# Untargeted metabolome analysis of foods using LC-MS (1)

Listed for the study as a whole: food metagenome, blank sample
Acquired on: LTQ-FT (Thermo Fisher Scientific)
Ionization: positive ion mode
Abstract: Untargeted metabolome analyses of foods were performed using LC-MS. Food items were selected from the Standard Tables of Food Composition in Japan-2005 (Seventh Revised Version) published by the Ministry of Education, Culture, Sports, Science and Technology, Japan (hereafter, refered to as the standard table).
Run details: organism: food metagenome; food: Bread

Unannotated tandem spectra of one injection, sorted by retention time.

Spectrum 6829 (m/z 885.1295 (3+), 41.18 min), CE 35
485.3055 (101), 695.4988 (123), 789.6165 (87), 810.3265 (69), 826.0372 (70), 837.7004 (69), 844.4916 (172), 867.2056 (95), 874.4440 (118), 916.8591 (64), 935.5388 (77), 976.0415 (64), 980.2601 (172), 1007.2957 (67), 1034.8765 (70), 1085.2764 (999), 1190.0403 (163), 1236.4098 (167), 1254.2494 (239), 1289.6107 (135), 1360.0046 (93), 1913.4069 (174), 1915.0056 (407), 1943.3658 (185), 1946.8264 (289), 1949.9952 (98), 1955.1700 (246), 1967.5052 (226), 1969.9338 (153), 1973.8680 (292), 1975.8771 (381), 1981.8904 (296), 1989.6537 (107), 1993.6594 (154), 1995.9032 (970), 1999.4376 (76)

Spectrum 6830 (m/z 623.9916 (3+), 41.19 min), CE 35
219.2020 (89), 247.1541 (278), 319.2101 (70), 512.7870 (72), 535.9716 (177), 536.5756 (125), 542.1151 (194), 542.7807 (114), 570.2534 (199), 596.3631 (813), 600.2192 (69), 603.2475 (120), 606.1609 (678), 612.1575 (999), 614.3109 (144), 615.5529 (194), 687.6808 (80), 696.3055 (151), 723.0660 (71), 731.5648 (109), 750.1096 (220), 758.6057 (80), 767.9380 (370), 768.5396 (259), 770.4617 (100), 777.1705 (908), 778.0606 (172), 786.0274 (185), 794.6030 (160), 795.5973 (84), 803.7392 (987), 804.7055 (123), 812.4601 (881), 813.3481 (576), 876.3320 (74), 1836.4373 (108)

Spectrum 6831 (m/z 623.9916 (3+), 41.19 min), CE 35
219.1306 (87), 247.0063 (136), 318.0342 (69), 512.4296 (71), 518.4051 (74), 524.2549 (57), 533.6473 (55), 536.1758 (292), 542.1203 (358), 570.6236 (46), 596.1745 (626), 605.5316 (54), 606.1924 (496), 610.8229 (65), 612.1718 (696), 613.4518 (43), 656.0047 (71), 658.3044 (44), 679.2892 (62), 682.7122 (44), 683.3803 (63), 723.1747 (111), 728.5455 (96), 731.7595 (50), 735.1779 (135), 749.9656 (150), 758.7545 (43), 759.6502 (58), 768.1529 (428), 770.7684 (160), 777.0727 (650), 785.7660 (236), 794.4451 (193), 803.6492 (800), 812.6234 (999), 1847.2892 (76)

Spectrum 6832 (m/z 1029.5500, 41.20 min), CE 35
485.7018 (193), 534.3040 (51), 542.8408 (50), 664.5170 (66), 673.3292 (73), 674.0689 (105), 682.3235 (103), 682.9625 (178), 710.0546 (50), 748.2118 (366), 749.2008 (62), 816.1503 (84), 821.6403 (999), 822.6766 (352), 870.6992 (122), 875.9689 (297), 900.6677 (90), 912.9272 (72), 941.3754 (65), 951.7554 (54), 953.5835 (171), 957.4768 (105), 969.4707 (706), 970.6556 (227), 971.5244 (146), 978.0754 (58), 985.2041 (52), 986.1851 (117), 999.3628 (50), 1001.5696 (156), 1003.2914 (56), 1005.8395 (58), 1011.2542 (204), 1013.6484 (106), 1016.3389 (52), 1018.6194 (121)

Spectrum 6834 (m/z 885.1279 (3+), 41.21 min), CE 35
485.2923 (48), 788.4315 (41), 804.8566 (46), 810.5616 (55), 835.6926 (98), 840.9431 (68), 859.6490 (41), 862.1844 (54), 864.0684 (80), 867.7719 (90), 979.9902 (48), 1043.1863 (50), 1085.1379 (356), 1183.8514 (45), 1190.0979 (145), 1236.4282 (46), 1254.1854 (126), 1316.2543 (43), 1852.2620 (61), 1855.5018 (42), 1909.7445 (292), 1914.5525 (67), 1916.5930 (54), 1921.3508 (301), 1922.6217 (40), 1932.8973 (52), 1944.7302 (161), 1948.2965 (58), 1952.0481 (46), 1971.6287 (118), 1984.4010 (999), 1988.6521 (117), 1992.6614 (61), 1995.0256 (99), 1995.9197 (63), 1998.3119 (420)

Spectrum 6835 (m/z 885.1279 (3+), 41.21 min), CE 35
710.6954 (75), 825.4708 (87), 841.7980 (105), 856.9561 (107), 864.1490 (136), 866.4140 (78), 867.7274 (113), 943.6760 (79), 956.2590 (85), 1039.6250 (71), 1830.8129 (295), 1838.6818 (114), 1901.6384 (84), 1919.4944 (407), 1924.2689 (118), 1925.8586 (85), 1931.3676 (211), 1944.7585 (161), 1949.8284 (71), 1953.4899 (144), 1954.7395 (129), 1955.8878 (999), 1958.7201 (104), 1960.2795 (103), 1964.2804 (108), 1965.4213 (147), 1977.9983 (88), 1980.6830 (96), 1986.8499 (99), 1989.8171 (118), 1990.8588 (414), 1992.9578 (205), 1993.8202 (161), 1994.4231 (320), 1995.1976 (146), 1999.2538 (92)

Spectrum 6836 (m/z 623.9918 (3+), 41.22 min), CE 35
219.0603 (59), 247.0761 (144), 318.2736 (77), 524.6262 (40), 533.4982 (38), 536.2048 (114), 542.1098 (308), 570.2642 (62), 577.7752 (56), 596.2309 (321), 599.4666 (32), 605.2007 (47), 606.2390 (353), 611.4451 (73), 612.2538 (449), 679.2314 (35), 691.6826 (53), 693.3587 (33), 695.8671 (50), 696.6887 (41), 719.1986 (43), 722.1678 (50), 731.6331 (117), 735.1590 (163), 749.9859 (223), 758.9272 (51), 768.2006 (420), 770.5169 (97), 777.1095 (703), 785.3951 (121), 786.0862 (75), 794.5381 (176), 795.3779 (35), 803.6898 (761), 812.6818 (999), 862.2766 (32)

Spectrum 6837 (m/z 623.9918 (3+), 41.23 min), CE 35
246.9985 (152), 318.1414 (128), 536.1008 (117), 536.7372 (104), 542.2814 (379), 568.2024 (62), 569.9853 (58), 593.8845 (46), 596.2347 (440), 600.6982 (51), 604.2946 (51), 606.1700 (215), 606.9136 (53), 611.8829 (224), 612.5443 (340), 614.6442 (75), 694.5823 (61), 711.2390 (49), 731.8138 (106), 735.1144 (109), 746.8280 (44), 750.1299 (111), 751.1349 (59), 759.2599 (99), 768.2030 (508), 769.1390 (91), 771.3138 (124), 777.1807 (999), 778.1847 (88), 785.6579 (168), 794.6359 (152), 803.8307 (742), 812.5038 (599), 813.1609 (578), 857.8129 (49), 1776.3470 (69)

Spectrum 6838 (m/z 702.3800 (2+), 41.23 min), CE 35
474.3544 (48), 527.6537 (58), 563.2161 (59), 568.2214 (59), 577.3511 (559), 578.0352 (47), 586.3179 (374), 586.9706 (90), 621.8062 (69), 626.8765 (152), 633.2648 (50), 635.9478 (999), 642.3337 (43), 656.0081 (63), 684.5373 (51), 685.1843 (78), 688.7469 (56), 689.8715 (85), 690.9860 (61), 692.0860 (49), 692.9647 (48), 770.9556 (93), 771.5997 (66), 775.5748 (45), 799.9256 (50), 810.3695 (54), 812.7318 (44), 816.1240 (55), 886.6179 (55), 930.5655 (76), 985.6208 (237), 1029.5499 (55), 1054.7478 (115), 1072.6115 (49), 1153.8193 (49), 1171.7737 (383)

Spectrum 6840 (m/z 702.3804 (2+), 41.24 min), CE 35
419.2344 (68), 474.3439 (102), 527.6537 (152), 563.2661 (80), 568.4355 (60), 577.3450 (673), 586.3723 (470), 621.9501 (158), 626.8294 (270), 635.9067 (999), 636.5352 (106), 642.2767 (66), 662.0488 (61), 666.6733 (73), 674.7427 (73), 683.1563 (64), 684.0421 (73), 687.3549 (105), 690.0035 (105), 691.2125 (87), 692.9348 (72), 694.3632 (81), 771.5214 (134), 779.9690 (62), 793.5826 (75), 798.7103 (64), 815.9066 (77), 826.6739 (96), 886.6730 (104), 888.5441 (71), 930.5246 (85), 985.6048 (290), 1029.6014 (83), 1054.6772 (166), 1072.8066 (70), 1171.7025 (451)

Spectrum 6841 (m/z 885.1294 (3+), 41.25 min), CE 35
760.5085 (193), 819.5710 (131), 849.3314 (106), 850.3166 (128), 863.4532 (126), 866.9763 (340), 952.2559 (120), 980.0977 (181), 988.7371 (122), 1085.0293 (388), 1208.3245 (119), 1236.2041 (163), 1254.0438 (249), 1747.2919 (110), 1799.0085 (209), 1841.8904 (274), 1859.4812 (195), 1873.4391 (159), 1895.3083 (306), 1919.7479 (174), 1930.8303 (183), 1939.8304 (138), 1946.4431 (362), 1948.9259 (492), 1963.5004 (144), 1964.2732 (105), 1964.9314 (999), 1966.1511 (237), 1969.8124 (209), 1971.1544 (268), 1974.7406 (406), 1975.6366 (354), 1976.3746 (107), 1985.5802 (264), 1986.6174 (170), 1995.8387 (357)

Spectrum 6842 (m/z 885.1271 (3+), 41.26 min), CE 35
485.3564 (165), 695.4432 (179), 709.5615 (62), 823.6163 (82), 857.9501 (120), 861.2917 (84), 864.6021 (70), 867.3178 (69), 873.7217 (63), 916.3124 (73), 923.7153 (96), 972.8821 (80), 976.4901 (105), 980.2761 (355), 1085.0891 (693), 1085.7594 (999), 1190.4727 (340), 1236.5911 (147), 1237.6031 (114), 1254.4037 (468), 1255.1852 (153), 1289.8212 (63), 1888.0538 (63), 1891.7723 (67), 1898.2263 (121), 1906.0764 (65), 1912.1115 (98), 1915.3699 (95), 1918.1954 (503), 1924.5320 (71), 1933.4485 (114), 1950.0670 (119), 1966.5099 (467), 1989.6959 (108), 1992.8425 (75), 1998.4354 (301)

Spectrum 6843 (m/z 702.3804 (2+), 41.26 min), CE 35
233.0607 (29), 419.1367 (45), 474.2725 (40), 528.0637 (70), 537.1102 (61), 568.3885 (34), 577.5043 (592), 586.5624 (380), 622.4547 (27), 627.0931 (208), 633.1825 (44), 636.1486 (999), 660.8002 (28), 680.7023 (30), 684.5239 (57), 687.7577 (34), 689.9266 (71), 692.4540 (28), 693.4442 (40), 771.5613 (123), 775.9017 (29), 800.1362 (32), 820.8262 (29), 845.4163 (40), 886.4267 (31), 888.0613 (28), 930.4503 (79), 985.6414 (206), 986.6434 (65), 1029.4482 (47), 1054.6074 (77), 1055.7976 (35), 1072.6038 (63), 1073.5858 (29), 1171.6376 (307), 1172.7296 (144)

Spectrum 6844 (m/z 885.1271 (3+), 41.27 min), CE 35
771.4273 (49), 772.2906 (59), 836.4507 (48), 841.5494 (80), 846.0970 (50), 848.4559 (137), 854.5875 (49), 861.8039 (89), 864.8249 (82), 866.6263 (189), 867.9897 (68), 870.2711 (87), 912.5094 (60), 928.6782 (101), 941.5517 (72), 950.1008 (146), 1045.0692 (64), 1056.2084 (63), 1071.3043 (122), 1147.6429 (60), 1153.7240 (63), 1639.7067 (69), 1897.6995 (94), 1908.3572 (105), 1920.9279 (54), 1929.3151 (105), 1931.8361 (61), 1947.1311 (77), 1949.7919 (216), 1955.7318 (74), 1979.9474 (113), 1982.8567 (72), 1990.7916 (273), 1995.4281 (999), 1999.2111 (87), 1999.8948 (418)

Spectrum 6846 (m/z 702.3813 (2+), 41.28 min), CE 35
419.1354 (69), 474.2975 (98), 500.3126 (44), 527.7529 (134), 536.7912 (57), 577.3634 (707), 586.4451 (512), 621.7885 (138), 626.9250 (299), 633.3389 (89), 635.9717 (999), 642.6321 (57), 675.9346 (72), 676.7590 (44), 684.2122 (72), 689.2632 (114), 691.7738 (54), 692.7320 (104), 741.7429 (61), 771.3699 (193), 787.3094 (68), 788.2164 (48), 815.9780 (67), 824.3885 (67), 826.5922 (73), 830.9601 (48), 856.9763 (43), 883.3040 (59), 886.0803 (44), 886.7696 (48), 896.7978 (44), 930.4097 (98), 985.5818 (399), 1054.5923 (152), 1072.6860 (55), 1171.6924 (470)

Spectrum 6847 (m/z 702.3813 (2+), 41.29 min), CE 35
474.4415 (59), 527.8788 (73), 536.8120 (34), 568.5969 (48), 572.4228 (37), 577.5698 (654), 578.8051 (31), 586.5371 (493), 618.1426 (33), 621.8999 (72), 627.0789 (267), 633.4058 (55), 636.1068 (999), 644.8136 (36), 675.5878 (36), 684.4749 (41), 690.4116 (52), 691.5329 (30), 693.0279 (47), 771.5433 (101), 816.6557 (47), 826.2739 (33), 826.9587 (39), 886.6912 (68), 887.5793 (35), 888.7741 (35), 930.5293 (69), 985.5906 (199), 986.7097 (84), 1029.4890 (37), 1054.5814 (82), 1055.6696 (33), 1072.5396 (61), 1073.6265 (46), 1171.7303 (352), 1172.6569 (169)

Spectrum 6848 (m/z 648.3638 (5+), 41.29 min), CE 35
481.4799 (97), 519.9691 (139), 586.5547 (139), 599.8764 (413), 607.3832 (136), 619.9979 (133), 635.0319 (110), 635.8772 (159), 637.0947 (157), 637.9695 (111), 639.5775 (999), 664.5309 (187), 672.5593 (110), 693.0269 (269), 721.6024 (814), 729.6318 (325), 757.1102 (286), 785.7618 (89), 807.1290 (132), 842.6411 (119), 854.5502 (134), 863.7048 (342), 899.0161 (109), 899.6628 (95), 928.0836 (102), 1038.7039 (131), 1326.9510 (101), 1832.7716 (954), 1875.1901 (115), 1916.0844 (270), 1941.7639 (134), 1952.3221 (250), 1972.2131 (145), 1973.9197 (746), 1990.8290 (250), 1997.7892 (122)

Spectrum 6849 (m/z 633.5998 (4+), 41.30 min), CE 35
433.2762 (51), 549.8992 (80), 577.8609 (68), 588.5082 (72), 592.3455 (132), 606.9264 (63), 612.5104 (46), 615.4620 (65), 618.9972 (89), 620.0104 (122), 622.5233 (52), 623.5274 (66), 624.2816 (76), 649.8327 (37), 679.0156 (70), 681.0905 (38), 688.6268 (69), 700.5493 (522), 716.9758 (38), 740.9310 (42), 744.9937 (56), 748.5904 (49), 755.1038 (61), 758.5057 (46), 770.4926 (999), 771.8109 (41), 789.6334 (396), 837.2608 (96), 1877.4337 (71), 1892.0919 (93), 1901.0817 (52), 1918.3053 (118), 1944.1874 (45), 1948.2513 (37), 1959.9221 (93), 1997.8455 (199)

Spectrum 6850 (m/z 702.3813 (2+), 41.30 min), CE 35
233.1609 (57), 419.2651 (54), 474.2614 (102), 527.7838 (103), 564.1263 (75), 568.6574 (185), 577.3120 (448), 578.1041 (464), 586.6653 (767), 619.2045 (51), 622.5764 (100), 627.1152 (358), 635.8611 (999), 636.5678 (971), 653.5532 (62), 677.8809 (70), 681.8495 (74), 684.7181 (81), 686.4259 (68), 688.3956 (77), 691.9635 (65), 693.0168 (54), 771.5886 (170), 772.6195 (61), 779.7020 (54), 808.1157 (77), 814.1588 (55), 930.4377 (101), 985.6467 (238), 986.8051 (151), 1029.6130 (61), 1054.6843 (108), 1055.7855 (66), 1072.6047 (63), 1171.7633 (371), 1172.7343 (165)

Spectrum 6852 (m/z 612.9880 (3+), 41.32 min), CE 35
219.0237 (53), 247.0577 (82), 318.0797 (63), 507.5917 (57), 531.2601 (296), 594.6118 (21), 760.7455 (999), 795.9824 (814), 796.6022 (667), 845.6442 (21)

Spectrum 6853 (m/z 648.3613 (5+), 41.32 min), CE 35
437.1107 (113), 481.3969 (76), 505.1647 (70), 519.8472 (114), 520.5275 (83), 530.1044 (99), 550.4589 (80), 586.7206 (79), 593.8672 (80), 599.8630 (74), 607.2673 (127), 612.7763 (93), 618.9785 (94), 635.9022 (70), 639.6189 (999), 664.3509 (184), 672.4931 (132), 676.0287 (174), 693.1168 (195), 721.6151 (542), 729.5576 (298), 756.9376 (118), 785.5966 (124), 807.1234 (78), 842.5324 (113), 854.7087 (95), 863.7651 (231), 899.7319 (63), 1038.6281 (167), 1039.7056 (58), 1887.3351 (88), 1904.0333 (79), 1984.3328 (97), 1989.7916 (60), 1992.6843 (93), 1995.3619 (217)

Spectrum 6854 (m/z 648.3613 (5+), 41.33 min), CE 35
437.0737 (98), 462.5883 (72), 476.2773 (70), 481.4893 (77), 519.9113 (70), 520.5729 (69), 570.2490 (48), 586.6585 (114), 607.3801 (59), 612.9537 (48), 618.7497 (93), 628.1082 (65), 630.5456 (49), 639.6480 (999), 664.5286 (182), 672.5200 (89), 675.8784 (123), 693.2322 (183), 721.7084 (500), 729.5490 (232), 730.6059 (87), 757.4113 (149), 785.6373 (71), 798.3238 (73), 807.1669 (61), 842.6707 (142), 863.5781 (243), 864.4705 (66), 899.3421 (156), 927.6766 (78), 1038.5909 (136), 1039.6655 (62), 1944.5369 (58), 1956.3380 (96), 1991.2740 (325), 1993.2211 (81)

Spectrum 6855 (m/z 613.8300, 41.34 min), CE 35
219.1275 (262), 220.2240 (47), 247.0596 (753), 248.1231 (136), 273.1525 (63), 284.2043 (21), 318.1241 (380), 319.1121 (37), 430.1813 (25), 434.8818 (25), 507.6661 (266), 526.1685 (107), 531.0390 (999), 531.6625 (587), 532.4620 (41), 533.3528 (38), 535.8806 (23), 565.4878 (31), 567.5663 (158), 568.6086 (35), 571.3822 (20), 573.8998 (61), 592.2464 (178), 592.8629 (82), 594.8494 (52), 595.9850 (103), 596.7906 (24), 604.2265 (29)

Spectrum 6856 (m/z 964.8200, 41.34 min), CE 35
400.4248 (151), 414.2400 (188), 567.6351 (226), 630.6404 (225), 737.3548 (164), 770.4952 (266), 790.2163 (170), 806.7300 (151), 826.2562 (178), 849.6843 (597), 864.9920 (426), 868.5496 (250), 875.6986 (290), 883.3078 (534), 886.3219 (596), 891.3916 (352), 893.6158 (346), 900.3133 (303), 905.4205 (269), 906.3569 (298), 925.4887 (300), 927.6182 (430), 928.6119 (218), 937.7656 (679), 939.2185 (751), 940.6179 (284), 941.7612 (501), 945.0923 (413), 946.2903 (492), 947.4019 (999), 949.2521 (833), 949.9949 (356), 950.6050 (807), 952.3926 (426), 953.1370 (199), 955.1302 (298)

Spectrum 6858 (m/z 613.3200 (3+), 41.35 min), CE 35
219.1503 (66), 247.0084 (131), 318.1128 (44), 507.4740 (57), 531.3127 (428), 582.4400 (21), 591.5823 (30), 595.3546 (26), 603.7273 (31), 638.5742 (33), 695.0979 (38), 700.6454 (22), 736.0785 (33), 752.9999 (24), 760.4456 (559), 761.2000 (524), 762.6257 (22), 787.3458 (23), 795.9529 (999), 796.6880 (988), 845.8610 (44)

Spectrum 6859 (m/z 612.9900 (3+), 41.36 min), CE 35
219.0849 (21), 247.0723 (59), 318.2329 (36), 507.4987 (30), 531.1160 (180), 760.6392 (631), 796.1501 (999)

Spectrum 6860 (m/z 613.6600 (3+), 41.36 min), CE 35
219.1366 (31), 246.9937 (80), 318.1603 (55), 507.6747 (50), 531.4135 (221), 760.4776 (427), 761.1899 (414), 796.2405 (999), 797.0862 (223), 845.7499 (26)

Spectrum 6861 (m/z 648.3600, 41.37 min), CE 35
263.2765 (28), 409.1969 (23), 437.0829 (56), 476.4455 (43), 481.5020 (103), 505.0955 (45), 520.0904 (200), 529.8423 (23), 550.2646 (149), 551.5258 (23), 562.1465 (24), 567.1651 (39), 568.4332 (30), 573.1174 (21), 586.3565 (49), 588.0585 (24), 596.0849 (23), 598.4866 (51), 600.1619 (22), 603.3557 (45), 607.3323 (86), 608.4868 (26), 612.7584 (28), 615.2498 (26), 618.6069 (49), 619.7957 (46), 624.6066 (61), 630.1821 (60), 631.0374 (57), 636.1880 (87), 637.3326 (48), 639.6151 (999), 641.0223 (41)

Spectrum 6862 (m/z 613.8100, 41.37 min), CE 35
219.1059 (273), 220.0947 (37), 247.0043 (694), 248.2139 (40), 318.1500 (351), 319.2716 (106), 376.1573 (29), 475.0608 (41), 476.5599 (23), 484.2110 (30), 507.5325 (313), 524.5446 (26), 530.9730 (835), 531.6047 (999), 532.9943 (22), 539.1408 (66), 547.4124 (48), 548.9758 (28), 553.1517 (27), 559.6252 (26), 562.2944 (35), 567.5623 (101), 572.4636 (25), 576.3850 (23), 577.1187 (21), 578.6490 (34), 592.9268 (35), 593.5822 (46), 595.0247 (50), 596.1082 (39), 597.7644 (87), 602.2762 (84), 604.5691 (33), 605.5026 (32)

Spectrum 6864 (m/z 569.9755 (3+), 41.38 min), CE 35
219.0896 (60), 247.0251 (132), 318.1298 (79), 464.6234 (43), 488.1833 (257), 687.3859 (25), 696.1696 (999), 696.9878 (89), 723.3939 (26), 731.4970 (915), 732.1052 (761), 781.1554 (33)
